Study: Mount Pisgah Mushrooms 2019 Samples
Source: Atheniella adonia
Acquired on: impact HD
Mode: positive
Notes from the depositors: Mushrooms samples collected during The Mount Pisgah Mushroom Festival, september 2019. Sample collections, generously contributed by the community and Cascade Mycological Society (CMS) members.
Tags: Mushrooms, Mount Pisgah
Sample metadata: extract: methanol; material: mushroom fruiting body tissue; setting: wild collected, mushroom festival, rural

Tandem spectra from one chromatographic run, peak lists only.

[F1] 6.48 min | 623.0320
abundant: 540.0035, 623.0319
less abundant: 393.9622, 477.9853, 558.0129
low abundance: 135.0906, 289.9303, 331.9453, 351.9483, 353.9463, 373.9531, 413.9696, 415.9662, 455.9809, 457.9794, 475.9890, 541.0079, 620.4424, 621.3835, 621.4431

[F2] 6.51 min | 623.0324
abundant: 540.0032, 623.0323
less abundant: 477.9847, 558.0157
low abundance: 289.9326, 331.9435, 351.9516, 353.9457, 393.9608, 413.9717, 415.9680, 451.3132, 455.9826, 457.9791, 475.9901, 541.0092, 620.4352, 621.4029, 621.4462

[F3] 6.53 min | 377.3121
abundant: 157.0783, 159.0941, 377.3117
low abundance: 69.0356, 93.0395, 95.0549, 107.0575, 109.0732, 121.0742, 129.0437, 131.0602, 135.0915, 142.0543, 143.0600, 149.1088, 155.0625, 158.0820, 160.0966, 171.0957, 183.0950, 185.1121, 195.0971, 197.1120, 199.1277, 209.1135, 211.1299, 223.1302, 235.1322, 237.1471, 249.1488, 250.1558, 251.1646, 252.1707, 253.1789, 268.1668, 375.2944

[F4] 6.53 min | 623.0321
abundant: 540.0029, 623.0320
less abundant: 393.9651, 477.9847, 558.0146
low abundance: 137.1077, 149.1101, 161.1088, 175.1281, 269.9267, 289.9271, 331.9437, 351.9547, 353.9460, 373.9604, 395.9577, 413.9714, 415.9653, 455.9822, 457.9766, 475.9905, 541.0085, 559.4551, 577.4592, 620.4355, 621.4144

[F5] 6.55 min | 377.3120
abundant: 157.0781, 159.0935, 377.3137
low abundance: 69.0356, 81.0368, 93.0394, 95.0557, 107.0563, 121.0746, 142.0528, 143.0605, 145.0777, 149.1087, 155.0616, 158.0817, 160.0970, 171.0947, 183.0959, 185.1125, 195.0966, 197.1133, 199.1285, 209.1126, 211.1294, 221.1164, 223.1301, 225.1454, 235.1302, 237.1462, 238.1526, 249.1482, 250.1555, 251.1629, 252.1711, 253.1786, 375.2952

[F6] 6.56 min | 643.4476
abundant: 491.3093, 643.4472
less abundant: 317.1972, 335.2101, 349.2259, 492.3135
low abundance: 109.0733, 135.0916, 137.1051, 159.0918, 177.0309, 195.0796, 307.1400, 318.1996, 319.2158, 321.2295, 331.2108, 333.2286, 336.2101, 350.2273, 367.2364, 368.2368, 473.2964, 474.3056, 493.3141, 640.4514, 641.4184

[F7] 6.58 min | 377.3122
abundant: 157.0778, 159.0941, 377.3124
less abundant: 149.1091
low abundance: 83.0540, 93.0390, 95.0570, 107.0567, 109.0737, 121.0746, 129.0443, 131.0604, 135.0918, 141.0443, 142.0529, 150.1124, 155.0620, 158.0818, 160.0970, 163.1264, 171.0946, 173.1067, 183.0950, 195.0981, 197.1123, 199.1296, 209.1141, 211.1287, 223.1308, 237.1485, 249.1485, 250.1553, 251.1666, 252.1691, 253.1768, 375.2961

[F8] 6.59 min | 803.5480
abundant: 335.2092, 491.3093, 803.5476
less abundant: 492.3124
low abundance: 153.1027, 177.0319, 184.0530, 185.0560, 235.1162, 336.2133, 473.2989, 493.3189, 801.5244

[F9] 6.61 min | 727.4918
abundant: 409.2278, 491.3106
less abundant: 259.1519, 410.2327, 492.3120, 725.4789
low abundance: 109.0740, 149.1087, 155.0805, 173.1104, 177.0305, 177.1064, 184.0537, 293.1927, 337.2594, 411.2365, 423.2070, 425.2256, 427.2413, 473.3036, 489.2821, 491.3675, 492.3719, 493.3241, 494.3272, 505.2870, 507.2980, 509.3157, 531.4003, 532.4058, 550.4799, 585.4136, 613.4784, 629.4796, 706.4133, 724.4764

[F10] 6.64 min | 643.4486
abundant: 335.2091, 643.4493
less abundant: 641.4191
low abundance: 157.0614, 173.1143, 177.0299, 179.1250, 208.1505, 317.1971, 319.2141, 331.2146, 332.2123, 336.2137, 339.1851, 349.2248, 353.2220, 433.3051, 435.3170, 489.2928, 490.3008, 491.3118, 492.3148, 493.3253, 494.3269, 640.4221

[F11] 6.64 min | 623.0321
abundant: 540.0048, 623.0320
less abundant: 393.9625, 475.9899, 477.9852, 558.0128
low abundance: 289.9295, 331.9435, 351.9501, 413.9708, 415.9653, 455.9837, 541.0066, 559.0157, 620.4155, 620.9149, 621.4348

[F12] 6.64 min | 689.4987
abundant: 689.4979
less abundant: 686.4482, 686.9536
low abundance: 109.0725, 119.0575, 135.0928, 145.0791, 157.0638, 159.0939, 161.1105, 173.1115, 185.1104, 187.1293, 191.1592, 201.1445, 203.1600, 219.1562, 249.1304, 296.2445, 301.2043, 313.2634, 319.2196, 335.2083, 351.2062, 353.2197, 354.2247, 367.2385, 368.2390, 373.2304, 409.2526, 433.2994, 453.3318, 549.4853, 595.4696, 687.4675, 687.9587

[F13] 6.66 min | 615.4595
abundant: 615.4589
less abundant: 335.2085
low abundance: 89.0291, 109.0722, 133.0600, 135.0911, 144.0502, 149.1078, 161.1094, 177.0932, 221.0976, 235.1138, 253.1811, 255.1971, 317.1971, 318.2071, 319.2100, 320.2202, 333.1753, 336.2137, 337.2104, 597.4516, 612.4281, 613.4395

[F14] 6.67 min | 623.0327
abundant: 540.0036, 620.4095, 620.9119, 623.0309
less abundant: 393.9662, 455.9832, 477.9844, 558.0148, 621.4132
low abundance: 133.0754, 277.2005, 289.9321, 331.9428, 333.9385, 351.9484, 352.9341, 413.9704, 415.9664, 457.9789, 475.9901, 541.0078, 559.0144, 619.4500, 621.4644

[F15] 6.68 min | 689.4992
abundant: 687.4794, 689.5005
less abundant: 409.2497, 686.4529
low abundance: 104.0786, 109.0740, 119.0587, 123.0901, 133.0774, 135.0925, 137.0326, 159.0944, 173.0744, 173.1094, 201.1456, 203.1598, 219.1568, 269.1255, 299.1897, 309.1510, 319.2131, 322.2363, 335.2097, 337.2670, 351.2043, 353.2252, 410.2539, 423.2083, 433.3043, 435.3182, 521.4136, 573.4771, 595.4705, 599.3853, 645.4467, 686.5280

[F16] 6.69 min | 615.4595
abundant: 615.4581
less abundant: 613.4456
low abundance: 95.0565, 97.0734, 121.0727, 123.0897, 133.0614, 137.0349, 144.0510, 145.0770, 147.0919, 159.0940, 171.0973, 195.0799, 196.0824, 209.0939, 221.0983, 235.1160, 235.1538, 249.1340, 267.1469, 314.2639, 317.1961, 318.1999, 319.2136, 320.2151, 321.2242, 333.1935, 334.1906, 335.2086, 336.2112, 337.2308, 597.4508, 612.3980, 612.4454, 613.3563

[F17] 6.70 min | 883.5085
abundant: 883.5088
less abundant: 653.3482
low abundance: 119.0576, 153.1036, 154.1074, 184.0527, 185.0525, 215.1288, 247.1490, 277.2025, 283.0022, 341.1855, 363.1679, 423.1909, 424.2010, 451.3062, 461.1959, 533.3060, 572.4018, 593.3295, 594.3330, 595.3315, 643.4198, 654.3517, 655.3554, 655.4960, 763.4658, 764.4677, 823.4874, 824.4900, 825.4957, 879.5283, 879.5917, 880.5098, 880.5810, 881.5923

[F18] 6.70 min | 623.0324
abundant: 540.0043, 623.0308
less abundant: 393.9623, 475.9888, 477.9857, 558.0145, 621.4697
low abundance: 267.9272, 269.9209, 289.9289, 331.9420, 351.9506, 352.9344, 395.9620, 413.9685, 415.9669, 455.9835, 541.0050, 602.0238, 620.4149, 620.9103

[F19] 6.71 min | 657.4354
abundant: 657.4333
less abundant: 321.1567
low abundance: 95.0545, 105.0397, 109.0711, 118.0596, 133.0754, 135.0887, 165.1068, 173.1102, 175.0924, 179.1211, 195.0816, 197.0603, 201.1056, 217.1044, 220.1522, 249.1314, 295.1395, 303.1453, 319.2124, 321.2309, 322.1596, 335.2097, 337.2659, 341.1996, 343.2173, 349.2244, 359.2090, 377.1860, 378.1922, 492.3085, 639.4651, 640.4551, 654.4681, 655.4623

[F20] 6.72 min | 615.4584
abundant: 615.4598
less abundant: 319.2142, 335.2101, 613.4446
low abundance: 71.0503, 81.0401, 95.0554, 133.0761, 137.0331, 149.1106, 161.1073, 177.1446, 193.1021, 195.0804, 209.1687, 221.1006, 221.1353, 235.1146, 235.1530, 249.1341, 253.1764, 267.1411, 301.2086, 303.2186, 317.1992, 318.2048, 320.2161, 321.2221, 333.1942, 336.2126, 337.2267, 597.4471, 598.4570, 612.4052, 612.4603, 613.3411

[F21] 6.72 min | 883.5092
abundant: 883.5081
less abundant: 653.3526, 823.4823
low abundance: 145.0767, 153.1032, 171.1154, 184.0522, 253.1262, 266.0642, 283.0071, 319.2125, 363.1716, 367.1622, 423.2002, 424.2074, 431.2329, 453.3256, 533.3094, 534.3089, 593.3300, 594.3304, 595.3370, 643.4338, 654.3557, 655.3582, 655.4851, 656.5106, 763.4562, 764.4516, 765.4698, 795.5461, 824.4935, 825.4948, 879.6015, 880.6071, 881.6013

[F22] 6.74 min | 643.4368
abundant: 643.4345
less abundant: 491.3115
low abundance: 95.0537, 97.0698, 123.0151, 123.0885, 125.0711, 149.1080, 161.1077, 171.0797, 173.1078, 177.0309, 178.0366, 208.1534, 249.1292, 277.1994, 301.2021, 317.1981, 319.2070, 331.2125, 335.2104, 339.1857, 343.2136, 349.2288, 353.2191, 361.2780, 473.2998, 492.3154, 493.3242, 494.3308, 495.3319, 579.4297, 623.4195, 640.4266, 640.4711, 641.4316

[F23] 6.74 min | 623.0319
abundant: 540.0042, 623.0324
less abundant: 393.9614, 433.3051, 475.9910, 477.9850, 558.0164
low abundance: 137.0345, 155.0474, 289.9281, 331.9421, 351.9501, 413.9735, 415.9672, 434.3099, 451.3134, 455.9821, 457.9815, 478.9822, 541.0055, 559.0208, 621.4211, 621.4608

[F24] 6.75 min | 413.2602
abundant: 413.2615
less abundant: 188.9950, 301.1268, 411.3396
low abundance: 93.0412, 97.0342, 97.0724, 105.0413, 121.0764, 157.0767, 170.9834, 267.1656, 302.1341, 371.2055, 411.3011

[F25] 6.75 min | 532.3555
abundant: 532.3550
low abundance: 95.0491, 137.0350, 144.0466, 157.0669, 171.0974, 175.1269, 177.0928, 181.1040, 201.1069, 233.1265, 239.1300, 251.1561, 254.1875, 267.1093, 305.1229, 323.1350, 361.1816, 371.2803, 372.2867, 392.2903, 413.2521, 417.2472, 418.2444, 443.3780, 470.3370, 471.3401, 473.3145, 474.3185, 495.2945, 496.3004, 502.3873, 529.3690, 530.3810

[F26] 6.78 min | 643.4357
abundant: 491.3095, 643.4341
less abundant: 177.0312, 492.3116
low abundance: 109.0714, 121.0759, 125.0688, 133.0762, 137.1117, 149.1079, 173.1128, 178.0356, 181.0701, 301.1996, 319.2140, 320.2182, 323.2631, 335.2107, 343.2123, 344.2129, 349.2252, 433.3017, 435.3180, 451.3150, 473.2954, 474.3053, 489.2953, 493.3204, 494.3304, 640.4597, 641.2501, 641.4285

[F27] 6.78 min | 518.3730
abundant: 361.1840
less abundant: 305.1171, 362.1881, 417.2472, 473.3133
low abundance: 184.0523, 249.0521, 306.1223, 363.1898, 418.2526, 474.3167

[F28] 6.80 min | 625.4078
abundant: 622.0291, 625.4077
less abundant: 289.1283, 623.0316
low abundance: 290.1320, 345.1579, 393.9634, 413.9706, 433.3057, 455.9809, 475.9914, 477.9842, 540.0049, 541.0033, 558.0120

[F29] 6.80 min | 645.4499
abundant: 645.4485
less abundant: 491.3088, 643.4342
low abundance: 107.0584, 109.0763, 123.0525, 132.0782, 133.0765, 149.1093, 175.0965, 175.1277, 177.0310, 178.0336, 185.1090, 209.0979, 221.1362, 235.1135, 249.1370, 267.1458, 323.1854, 335.2061, 336.2179, 337.2628, 341.1937, 349.2266, 365.2187, 411.3640, 473.2928, 474.3000, 492.3121, 493.3212, 494.3235, 507.3182, 585.4198, 586.4108, 642.4236

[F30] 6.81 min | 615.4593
abundant: 335.2087, 615.4592
less abundant: 235.1135, 336.2127
low abundance: 195.0799, 236.1168, 303.2190, 317.1959, 319.2144, 337.2185, 613.4397

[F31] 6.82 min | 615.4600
abundant: 335.2088, 615.4587
less abundant: 235.1138, 336.2124
low abundance: 195.0799, 236.1162, 303.2179, 304.2207, 337.2165

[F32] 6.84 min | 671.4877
abundant: 335.2086, 671.4861
less abundant: 217.0621, 335.2457, 336.2131, 349.2239, 357.1921, 668.4574, 669.4673
low abundance: 81.0369, 95.0543, 109.0738, 111.0163, 123.0127, 137.1075, 145.0771, 159.0680, 195.0784, 207.0836, 257.0968, 303.2256, 319.2173, 325.2002, 331.1761, 341.1970, 343.2133, 350.2259, 358.1967, 373.2267, 391.2370, 434.3066, 435.3138, 451.3099, 453.3253, 575.5028, 637.4423

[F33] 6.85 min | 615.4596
abundant: 195.0795, 335.2090
less abundant: 336.2123, 615.4600
low abundance: 196.0829, 235.1144, 303.2159, 317.1974, 337.2132, 613.4375

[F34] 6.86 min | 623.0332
abundant: 540.0032, 623.0311
less abundant: 393.9657, 475.9898, 477.9843, 558.0157
low abundance: 267.9315, 289.9318, 331.9449, 333.9429, 335.2111, 351.9461, 353.9466, 413.9695, 415.9632, 455.9820, 457.9763, 491.3074, 541.0063, 621.4254, 621.4642

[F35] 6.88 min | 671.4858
abundant: 349.2249, 671.4863
less abundant: 350.2281
low abundance: 335.2082, 336.2127, 343.2136, 344.2179, 351.2346, 391.2380, 668.4567, 669.4705

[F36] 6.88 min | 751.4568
abundant: 335.2091, 565.3824, 635.4664, 636.4690
less abundant: 120.9395, 184.0518, 336.2116, 353.2200, 439.2134, 511.2396, 566.3900, 597.4880, 613.4832, 617.4550, 619.4730, 622.3618, 623.3630, 653.4775, 654.4773, 655.4895, 656.4924, 663.3643, 664.3690, 717.4550, 733.4409, 748.5127, 748.5516, 749.4487, 749.5303, 751.4458
low abundance: 219.1572, 319.2152, 437.1878, 524.3770, 637.4686, 718.4639

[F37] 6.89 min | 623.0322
abundant: 540.0037, 623.0311
less abundant: 455.9816, 475.9892, 477.9836, 558.0160
low abundance: 289.9296, 317.1981, 331.9437, 335.2095, 373.9548, 393.9628, 395.9595, 413.9731, 415.9665, 457.9819, 541.0050, 559.0152, 621.4269

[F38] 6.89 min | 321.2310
abundant: 179.1221
less abundant: 123.0531, 135.0544, 265.1644, 321.2315
low abundance: 95.0540, 109.0371, 124.0585, 132.0241, 133.0739, 137.0711, 139.0851, 149.0723, 159.0974, 171.0912, 173.1113, 180.1272, 193.1401, 265.0891, 303.2177, 319.1720

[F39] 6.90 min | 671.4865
abundant: 671.4871
less abundant: 335.2082, 349.2256
low abundance: 95.0556, 123.0884, 159.0663, 319.2148, 321.2331, 336.2128, 337.2619, 338.2693, 343.2150, 344.2137, 350.2282, 391.2383, 392.2361, 557.3805, 571.3904, 575.5029, 668.4597, 669.4692

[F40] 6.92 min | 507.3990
abundant: 507.3985
less abundant: 463.3698, 465.3315, 505.3813, 505.4204
low abundance: 95.0549, 105.0388, 107.0609, 127.0496, 139.0500, 177.1022, 235.0732, 279.1369, 375.2095, 464.3781, 504.3216, 505.2912, 505.3344
